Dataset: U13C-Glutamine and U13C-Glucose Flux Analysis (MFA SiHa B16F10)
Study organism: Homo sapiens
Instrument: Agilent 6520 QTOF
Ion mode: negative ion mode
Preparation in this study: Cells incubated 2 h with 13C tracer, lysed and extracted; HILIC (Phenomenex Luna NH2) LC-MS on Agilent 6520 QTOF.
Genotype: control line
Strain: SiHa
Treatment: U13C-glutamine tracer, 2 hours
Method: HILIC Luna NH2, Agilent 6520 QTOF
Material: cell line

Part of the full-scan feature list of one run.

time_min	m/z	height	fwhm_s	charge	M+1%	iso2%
4.49	225.081	1.2e3	37	-	-	-
4.49	548.169	1.1e3	8	-	-	-
4.49	244.136	1.0e3	7	-	-	-
4.50	271.227	3.0e3	47	-	-	-
4.50	357.151	2.0e3	14	-	-	-
4.50	313.169	1.2e3	8	-	-	-
4.54	150.055	3.1e3	44	-	-	-
4.54	290.040	2.8e3	65	-	-	-
4.54	210.075	2.5e3	59	-	-	-
4.54	185.154	2.0e3	26	-	-	-
4.54	568.494	1.4e3	13	1	36	-
4.54	209.072	1.0e3	18	-	-	-
4.55	295.134	1.4e3	6	-	-	-
4.55	151.047	1.1e3	5	-	-	-
4.57	118.076	2.9e3	78	-	-	-
4.57	253.215	1.4e3	17	-	-	-
4.57	479.178	1.3e3	8	-	-	-
4.57	302.106	1.3e3	35	-	-	-
4.60	212.082	2.9e3	12	-	-	-
4.62	138.019	2.2e3	27	-	-	-
4.62	467.174	1.1e3	37	-	-	-
4.65	374.176	2.3e3	46	-	-	-
4.65	295.136	1.1e3	8	-	-	-
4.65	220.062	1.1e3	71	-	-	-
4.69	166.070	2.1e3	7	-	-	-
4.69	286.105	1.2e3	6	-	-	-
4.70	360.012	1.0e3	11	-	-	-
4.72	847.615	3.0e3	26	-	-	-
4.74	841.578	1.5e3	39	-	-	-
4.74	221.076	1.4e3	14	-	-	-
4.74	201.040	1.2e3	7	-	-	-
4.74	304.134	1.2e3	21	-	-	-
4.74	352.090	1.1e3	12	-	-	-
4.75	258.077	1.2e3	28	-	-	-
4.75	444.406	1.1e3	27	-	-	-
4.75	333.122	1.1e3	8	-	-	-
4.77	156.064	1.4e3	41	-	-	-
4.77	256.118	1.3e3	7	-	-	-
4.77	287.105	1.2e3	14	-	-	-
4.77	295.130	1.1e3	14	-	-	-
4.79	840.574	2.9e3	42	-	-	-
4.79	389.308	2.1e3	29	-	-	-
4.79	848.615	1.8e3	26	-	-	-
4.79	291.101	1.1e3	15	-	-	-
4.80	849.556	2.3e3	48	-	-	-
4.80	221.079	1.5e3	6	-	-	-
4.82	158.126	3.0e3	40	-	-	-
4.82	254.126	2.0e3	33	-	-	-
4.82	897.631	1.2e3	29	1	50	-
4.82	594.509	1.0e3	23	-	-	-
4.84	874.626	1.5e3	30	-	-	-
4.84	223.029	1.1e3	19	-	-	-
4.84	458.189	1.1e3	38	-	-	-
4.85	319.110	2.6e3	36	-	-	-
4.85	150.049	2.5e3	13	-	-	-
4.85	466.175	2.2e3	24	-	-	-
4.85	738.507	1.5e3	40	-	-	-
4.85	331.269	1.4e3	8	-	-	-
4.85	850.562	1.3e3	50	-	-	-
4.85	223.025	1.0e3	8	-	-	-
4.87	479.173	1.5e3	45	-	-	-
4.89	317.126	2.9e3	15	-	-	-
4.89	155.947	1.3e3	46	-	-	-
4.90	873.628	2.7e3	20	-	-	-
4.90	212.078	1.9e3	21	-	-	-
4.90	793.545	1.8e3	46	1	42	-
4.92	234.044	1.6e3	16	-	-	-
4.92	369.208	1.3e3	13	-	-	-
4.92	570.468	1.0e3	15	-	-	-
4.94	287.102	1.5e3	22	-	-	-
4.94	253.212	1.5e3	24	-	-	-
4.94	221.078	1.3e3	7	-	-	-
4.95	225.068	2.2e3	10	-	-	-
4.97	93.035	2.2e3	63	-	-	-
4.97	286.101	1.4e3	23	-	-	-
4.97	914.583	1.3e3	54	-	-	-
4.97	159.098	1.3e3	8	-	-	-
4.97	265.145	1.1e3	10	-	-	-
4.97	292.078	1.1e3	6	-	-	-
4.99	265.148	1.2e3	20	-	-	-
5.00	895.616	1.4e3	35	1	64	-
5.00	299.076	1.1e3	14	-	-	-
5.02	422.179	1.8e3	58	-	-	-
5.02	330.114	1.7e3	37	-	-	-
5.02	182.069	1.6e3	9	-	-	-
5.02	875.577	1.5e3	38	-	-	-
5.02	335.108	1.4e3	9	-	-	-
5.02	284.038	1.3e3	28	-	-	-
5.02	388.165	1.1e3	6	-	-	-
5.02	197.021	1.1e3	18	-	-	-
5.02	253.216	1.0e3	9	-	-	-
5.04	688.490	1.5e3	36	-	-	-
5.05	352.083	1.8e3	15	-	-	-
5.07	819.561	1.7e3	50	-	-	-
5.07	921.633	1.3e3	38	-	-	-
5.07	332.111	1.1e3	13	-	-	-
5.09	205.084	1.7e3	10	-	-	-
5.09	290.046	1.6e3	8	-	-	-
5.09	335.116	1.4e3	18	-	-	-
5.09	292.073	1.3e3	21	-	-	-
5.10	235.181	2.2e3	69	-	-	-
5.10	901.580	2.0e3	34	1	63	-
5.10	159.102	1.3e3	6	-	-	-
5.10	227.997	1.2e3	25	-	-	-
5.10	274.049	1.1e3	15	-	-	-
5.10	960.644	1.0e3	30	-	-	-
5.12	867.591	2.0e3	44	-	-	-
5.12	173.116	1.5e3	42	-	-	-
5.12	483.171	1.4e3	33	1	39	-
5.14	352.088	2.1e3	10	-	-	-
5.14	385.157	1.8e3	17	-	-	-
5.14	360.017	1.2e3	29	-	-	-
5.15	356.130	2.2e3	27	-	-	-
5.15	203.002	1.4e3	14	-	-	-
5.15	202.052	1.1e3	40	-	-	-
5.17	443.133	1.5e3	30	-	-	-
5.19	367.238	1.3e3	19	1	37	-
5.19	401.129	1.1e3	6	-	-	-
5.19	197.022	1.1e3	10	-	-	-
5.19	199.167	1.1e3	15	-	-	-
5.20	225.067	3.0e3	42	-	-	-
5.20	351.131	2.4e3	46	-	-	-
5.20	249.033	1.5e3	25	-	-	-
5.20	142.065	1.3e3	33	-	-	-
5.20	370.123	1.2e3	43	-	-	-
5.20	350.087	1.0e3	12	-	-	-
5.22	429.160	1.8e3	30	-	-	-
5.22	287.105	1.6e3	7	-	-	-
5.22	222.020	1.5e3	28	-	-	-
5.24	356.135	1.6e3	28	-	-	-
5.24	740.521	1.6e3	38	-	-	-
5.24	335.109	1.5e3	23	-	-	-
5.25	246.074	3.0e3	48	-	-	-
5.25	247.043	2.6e3	16	-	-	-
5.25	461.189	2.0e3	42	-	-	-
5.25	499.291	1.9e3	30	-	-	-
5.25	265.147	1.5e3	37	-	-	-
5.25	212.081	1.4e3	16	-	-	-
5.25	442.141	1.4e3	22	-	-	-
5.25	432.153	1.3e3	8	-	-	-
5.25	892.601	1.3e3	27	-	-	-
5.25	174.058	1.1e3	40	-	-	-
5.25	322.008	1.0e3	61	-	-	-
5.27	351.039	3.0e3	21	-	-	-
5.27	168.062	2.0e3	14	-	-	-
5.27	382.090	1.3e3	29	-	-	-
5.27	377.150	1.3e3	38	-	-	-
5.27	173.079	1.2e3	64	-	-	-
5.29	441.132	2.9e3	33	-	-	-
5.29	125.023	2.3e3	138	-	-	-
5.29	415.154	2.2e3	36	-	-	-
5.29	282.037	2.2e3	45	-	-	-
5.29	146.078	1.2e3	50	-	-	-
5.29	360.012	1.2e3	22	-	-	-
5.29	287.102	1.2e3	16	-	-	-
5.30	240.080	3.3e3	80	-	-	-
5.30	338.037	2.8e3	50	-	-	-
5.30	177.041	1.9e3	84	-	-	-
5.30	299.070	1.7e3	33	-	-	-
5.30	401.122	1.4e3	12	-	-	-
5.30	382.096	1.1e3	27	-	-	-
5.30	635.208	1.0e3	19	-	-	-
5.32	216.037	2.1e3	40	-	-	-
5.32	298.992	1.1e3	16	-	-	-
5.32	263.024	1.1e3	7	-	-	-
5.32	156.063	1.0e3	11	-	-	-
5.34	150.042	1.9e3	35	-	-	-
5.34	284.034	1.4e3	21	-	-	-
5.34	172.103	1.1e3	18	-	-	-
5.34	152.041	1.1e3	45	-	-	-
5.34	413.129	1.0e3	27	-	-	-
5.35	141.016	2.9e3	151	-	-	-
5.35	241.038	1.8e3	11	-	-	-
5.35	261.057	1.8e3	62	-	-	-
5.35	129.088	1.5e3	17	-	-	-
5.37	309.068	2.2e3	11	-	-	-
5.37	436.160	2.0e3	44	-	-	-
5.37	388.165	1.1e3	15	-	-	-
5.37	915.597	1.0e3	39	-	-	-
5.39	216.039	1.5e3	9	-	-	-
5.40	843.593	2.1e3	76	-	-	-
5.40	291.099	1.2e3	24	-	-	-
5.40	322.012	1.0e3	18	-	-	-
5.42	241.036	1.7e3	9	-	-	-
5.42	117.018	1.1e3	53	-	-	-
5.44	334.138	1.3e3	14	-	-	-
5.44	332.113	1.2e3	11	-	-	-
5.45	360.118	2.3e3	54	-	-	-
5.47	212.078	1.3e3	17	-	-	-
5.47	168.055	1.1e3	5	-	-	-
5.49	750.540	2.2e3	69	-	-	-
5.55	546.130	1.3e3	48	-	-	-
5.55	188.036	1.0e3	29	-	-	-
5.57	436.159	2.3e3	32	-	-	-
5.59	222.017	1.3e3	16	-	-	-
5.59	824.580	1.1e3	28	-	-	-
5.60	241.063	1.4e3	11	-	-	-
5.60	162.049	1.0e3	47	-	-	-
5.62	350.091	1.5e3	32	-	-	-
5.62	230.045	1.0e3	22	-	-	-
